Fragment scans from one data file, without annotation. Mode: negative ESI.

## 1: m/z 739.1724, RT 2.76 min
<Mz>85.030 86.033 111.009 129.019 147.030 173.009 191.020 191.056 193.051 209.030 385.079</Mz>
<rel>1000 27 34 94 157 21 380 355 27 148 28</rel>

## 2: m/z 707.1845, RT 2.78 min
<Mz>191.056 192.060 353.087</Mz>
<rel>1000 39 23</rel>

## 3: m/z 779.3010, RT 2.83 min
<Mz>85.030 191.056 192.060 353.087</Mz>
<rel>21 1000 42 32</rel>

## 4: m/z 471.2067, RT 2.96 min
<Mz>55.019 59.014 71.014 73.030 83.014 85.030 89.024 99.009 101.024 113.024 116.929 119.035 125.024 131.035 143.035 149.045 159.030 161.046 293.160 294.165 425.202 426.207</Mz>
<rel>40 312 424 239 64 182 201 63 555 222 47 42 41 50 44 40 63 343 954 88 1000 168</rel>

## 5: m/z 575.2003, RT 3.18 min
<Mz>71.014 73.030 85.030 89.024 101.024 101.026 113.024 119.035 119.050 131.034 131.035 131.036 161.044 161.046 161.048 179.056 179.058 221.065 221.066 221.067 221.068 221.070</Mz>
<rel>588 130 179 467 1000 190 395 246 248 467 927 373 230 396 138 301 177 299 487 544 375 197</rel>

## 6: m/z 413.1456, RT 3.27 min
<Mz>57.035 59.014 69.035 71.014 85.030 87.045 89.024 95.050 101.024 101.026 113.024 113.026 115.040 119.035 119.050 119.052 131.034 131.035 131.037 133.066 171.082 189.092</Mz>
<rel>136 1000 132 459 143 144 597 81 828 175 312 90 74 181 332 88 427 879 125 84 124 76</rel>

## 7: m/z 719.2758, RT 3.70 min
<Mz>87.009 93.035 111.045 119.050 163.040 173.045 191.056 192.060 337.093</Mz>
<rel>29 114 21 37 51 77 1000 44 73</rel>

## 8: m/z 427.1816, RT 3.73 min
<Mz>55.019 59.014 71.014 73.030 83.014 85.030 89.024 97.030 99.009 101.024 113.024 125.024 131.035 143.035 159.030 161.046 233.067 249.134 250.138 381.178 382.180</Mz>
<rel>28 199 252 188 50 129 97 21 43 394 163 21 29 32 31 246 23 1000 83 955 109</rel>

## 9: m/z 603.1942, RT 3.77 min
<Mz>71.014 73.030 83.014 85.030 87.009 89.024 101.024 113.024 119.035 119.050 131.035 133.066 143.035 149.046 161.046 171.082 179.057 189.092 215.072 221.067 233.081 263.076</Mz>
<rel>912 161 98 219 139 1000 747 571 429 532 268 98 172 86 537 171 920 166 105 729 168 248</rel>

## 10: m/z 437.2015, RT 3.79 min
<Mz>89.024 100.933</Mz>
<rel>1000 22</rel>

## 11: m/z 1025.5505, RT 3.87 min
<Mz>113.024 119.035 131.035 143.035 161.045 179.056 509.385 635.415 653.429 671.438 799.483 800.488 817.495 979.542 980.549</Mz>
<rel>272 119 41 65 109 54 58 41 195 84 1000 285 96 162 52</rel>

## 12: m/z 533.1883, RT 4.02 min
<Mz>59.014 71.014 85.030 89.024 101.024 113.024 119.035 131.035 133.066 133.067 161.044 161.046 163.075 163.077 163.078 179.056 179.058 221.064 221.066 221.067 221.068 221.070</Mz>
<rel>643 929 264 686 822 533 294 249 490 316 251 445 567 1000 356 341 214 317 519 586 408 218</rel>
